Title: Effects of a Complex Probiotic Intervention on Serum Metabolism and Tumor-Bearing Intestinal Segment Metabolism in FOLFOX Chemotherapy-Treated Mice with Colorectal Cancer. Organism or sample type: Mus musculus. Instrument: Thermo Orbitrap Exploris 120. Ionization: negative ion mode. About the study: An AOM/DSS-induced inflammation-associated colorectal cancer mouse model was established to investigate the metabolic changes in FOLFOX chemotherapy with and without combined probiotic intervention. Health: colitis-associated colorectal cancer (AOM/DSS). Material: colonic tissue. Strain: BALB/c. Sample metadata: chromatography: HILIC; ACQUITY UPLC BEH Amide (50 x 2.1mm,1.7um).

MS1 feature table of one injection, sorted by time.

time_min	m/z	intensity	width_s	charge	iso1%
0.81	297.073	7.8e5	25	1	16
0.81	222.963	6.8e5	11	-	-
0.81	80.965	3.2e5	8	-	-
0.81	238.937	3.2e5	10	-	-
0.81	298.961	2.5e5	5	-	-
0.81	83.013	2.5e5	23	-	-
0.81	365.035	2.1e5	15	-	-
0.81	381.030	2.0e5	14	-	-
0.81	112.003	1.8e5	40	-	-
0.81	314.935	1.7e5	4	-	-
0.81	253.996	1.5e5	21	-	-
0.81	299.924	1.3e5	5	-	-
0.81	277.994	1.1e5	7	-	-
0.81	128.017	9.9e4	3	-	-
0.81	333.984	8.9e4	5	-	-
0.82	111.008	1.1e6	24	1	6
0.82	128.035	3.2e5	23	-	-
0.82	382.062	2.9e5	14	-	-
0.82	222.026	2.1e5	6	-	-
0.82	401.208	1.3e5	22	-	-
0.82	179.988	1.2e5	30	-	-
0.82	383.045	1.2e5	14	-	-
0.82	259.983	9.7e4	7	-	-
0.82	120.020	9.4e4	5	-	-
0.82	221.066	9.2e4	17	-	-
0.82	513.200	9.2e4	3	-	-
0.82	195.015	9.0e4	4	-	-
0.83	272.038	3.4e5	20	-	-
0.83	100.012	1.5e5	23	-	-
0.83	182.988	1.4e5	31	-	-
0.83	369.006	1.0e5	10	-	-
0.84	290.944	3.4e5	19	1	22
0.84	393.227	3.0e5	7	-	-
0.84	217.970	1.7e5	21	-	-
0.84	358.006	1.6e5	3	-	-
0.84	465.283	1.5e5	4	-	-
0.84	673.281	8.3e4	4	-	-
0.86	165.005	8.4e5	4	-	-
0.86	282.008	7.7e5	4	-	-
0.86	347.024	5.1e5	16	-	-
0.86	297.982	2.9e5	4	-	-
0.86	331.053	2.6e5	9	-	-
0.86	154.025	2.5e5	4	-	-
0.86	382.959	2.2e5	3	-	-
0.86	198.028	2.0e5	3	-	-
0.86	366.984	1.6e5	7	-	-
0.86	206.020	1.4e5	28	-	-
0.86	568.248	1.4e5	6	-	-
0.86	307.029	1.2e5	3	-	-
0.86	584.222	1.0e5	4	-	-
0.86	174.991	1.0e5	22	-	-
0.86	565.274	9.1e4	3	-	-
0.87	265.055	1.8e5	12	-	-
0.87	302.048	1.5e5	5	-	-
0.87	675.296	1.4e5	6	-	-
0.87	143.071	1.3e5	8	-	-
0.87	405.263	1.2e5	5	-	-
0.87	211.021	8.6e4	14	-	-
0.88	205.028	5.2e5	19	1	14
0.88	271.074	3.1e5	4	-	-
0.88	270.985	1.0e5	14	-	-
0.88	112.999	8.4e4	17	-	-
0.89	182.031	1.4e5	10	-	-
0.89	581.307	1.4e5	19	-	-
0.89	391.123	1.4e5	3	-	-
0.89	175.024	1.4e5	23	-	-
0.89	183.986	1.3e5	17	-	-
0.89	331.102	1.1e5	5	-	-
0.89	193.025	1.1e5	25	-	-
0.89	194.990	1.0e5	15	-	-
0.90	257.077	7.4e5	4	1	12
0.90	497.287	4.4e5	29	-	-
0.90	320.072	4.0e5	4	-	-
0.90	117.055	3.4e5	6	-	-
0.90	181.011	2.3e5	17	-	-
0.90	361.112	2.2e5	4	-	-
0.90	282.028	1.8e5	5	-	-
0.90	139.026	1.6e5	16	-	-
0.90	301.092	1.5e5	3	-	-
0.90	196.985	1.5e5	17	-	-
0.90	351.055	1.1e5	10	-	-
0.91	85.029	5.2e5	25	-	-
0.91	201.996	3.1e5	21	-	-
0.91	72.009	2.3e5	32	-	-
0.91	237.060	2.1e5	17	-	-
0.91	255.011	2.1e5	19	-	-
0.91	290.986	1.6e5	19	-	-
0.91	257.986	1.3e5	15	-	-
0.91	273.980	1.1e5	16	-	-
0.91	495.307	9.3e4	4	-	-
0.91	481.278	9.1e4	10	-	-
0.91	96.009	9.0e4	19	-	-
0.91	381.240	8.6e4	14	-	-
0.92	228.159	9.1e4	8	-	-
0.92	408.892	8.5e4	8	-	-
0.94	288.011	1.4e5	19	-	-
0.94	118.022	9.0e4	15	-	-
0.94	207.004	8.6e4	24	-	-
0.94	105.019	8.5e4	13	-	-
0.95	368.082	2.2e5	12	-	-
0.95	339.057	1.7e5	3	-	-
0.95	324.073	1.7e5	8	-	-
0.95	323.072	1.4e5	17	-	-
0.95	245.894	1.2e5	10	-	-
0.95	402.052	1.0e5	3	-	-
0.95	180.029	9.8e4	13	-	-
0.95	339.198	8.8e4	19	-	-
0.95	249.025	8.2e4	17	-	-
0.96	207.952	4.8e5	21	-	-
0.96	171.102	3.8e5	7	-	-
0.96	240.035	3.3e5	16	-	-
0.96	142.020	3.0e5	25	-	-
0.96	199.022	2.3e5	24	-	-
0.96	281.088	2.0e5	4	-	-
0.96	158.988	1.8e5	28	-	-
0.96	381.263	1.5e5	9	-	-
0.96	459.909	1.4e5	17	-	-
0.96	204.953	8.9e4	18	-	-
0.97	159.029	1.0e6	13	1	7
0.97	173.118	4.7e5	8	-	-
0.97	159.965	3.0e5	17	-	-
0.97	223.926	2.0e5	21	-	-
0.97	293.062	1.1e5	21	-	-
0.97	490.328	1.0e5	6	-	-
0.98	97.029	1.1e5	11	-	-
0.98	302.947	1.0e5	17	-	-
0.98	469.292	9.3e4	6	-	-
0.99	113.024	4.8e5	12	-	-
0.99	161.913	1.6e5	23	-	-
0.99	475.883	1.5e5	12	-	-
0.99	199.959	1.2e5	16	-	-
0.99	112.040	1.0e5	3	-	-
0.99	218.005	9.5e4	17	-	-
0.99	233.154	9.5e4	20	-	-
0.99	95.976	9.3e4	25	-	-
0.99	156.001	9.2e4	12	-	-
1.01	143.991	8.2e5	17	-	-
1.01	265.067	7.5e5	4	-	-
1.01	262.092	3.2e5	4	-	-
1.01	243.898	2.9e5	11	-	-
1.01	231.942	2.3e5	13	-	-
1.01	223.019	1.4e5	13	-	-
1.01	348.867	1.3e5	9	-	-
1.01	222.951	1.0e5	14	-	-
1.01	337.014	9.6e4	15	-	-
1.01	259.042	9.4e4	9	-	-
1.01	254.051	9.2e4	6	-	-
1.01	142.050	9.0e4	14	-	-
1.01	135.031	8.9e4	10	-	-
1.01	393.881	8.5e4	10	-	-
1.02	433.845	2.8e5	11	-	-
1.02	244.896	2.4e5	10	-	-
1.02	219.977	2.3e5	18	-	-
1.02	235.973	2.0e5	17	-	-
1.02	236.991	1.9e5	23	-	-
1.02	449.819	1.7e5	10	-	-
1.02	534.796	1.3e5	9	-	-
1.02	518.822	1.3e5	10	-	-
1.02	203.999	1.2e5	15	-	-
1.02	198.088	1.2e5	3	-	-
1.02	560.860	9.6e4	10	-	-
1.03	100.004	6.8e5	17	-	-
1.03	144.030	4.4e5	15	-	-
1.03	481.219	2.4e5	4	-	-
1.03	417.871	2.0e5	9	-	-
1.03	468.220	2.0e5	5	-	-
1.03	101.980	2.0e5	22	-	-
1.03	561.290	1.5e5	5	-	-
1.03	332.894	1.4e5	10	-	-
1.03	575.266	1.2e5	3	-	-
1.03	473.288	1.1e5	4	-	-
1.03	164.937	1.1e5	12	-	-
1.04	465.245	3.4e5	5	1	29
1.04	331.102	2.9e5	3	-	-
1.04	484.194	2.0e5	4	-	-
1.04	487.272	1.8e5	5	-	-
1.04	206.974	1.6e5	13	-	-
1.04	574.284	1.4e5	3	-	-
1.04	479.230	1.1e5	3	-	-
1.04	114.934	1.0e5	27	-	-
1.04	569.331	1.0e5	3	-	-
1.04	557.258	9.3e4	3	-	-
1.04	247.917	8.2e4	9	-	-
1.05	225.926	3.0e5	15	-	-
1.05	271.081	2.5e5	3	-	-
1.05	168.033	1.8e5	4	-	-
1.05	464.313	1.5e5	7	-	-
1.05	406.826	1.0e5	4	-	-
1.06	149.045	1.1e6	5	-	-
1.06	131.034	3.2e5	13	-	-
1.06	209.045	1.4e5	18	-	-
1.08	184.986	6.8e5	5	-	-
1.08	116.972	6.5e5	5	-	-
1.08	209.066	5.4e5	4	-	-
1.08	441.201	2.5e5	4	-	-
1.08	132.946	2.4e5	4	-	-
1.08	186.983	2.2e5	3	-	-
1.08	457.175	1.8e5	3	-	-
1.08	192.958	1.5e5	3	-	-
1.08	126.987	1.5e5	5	-	-
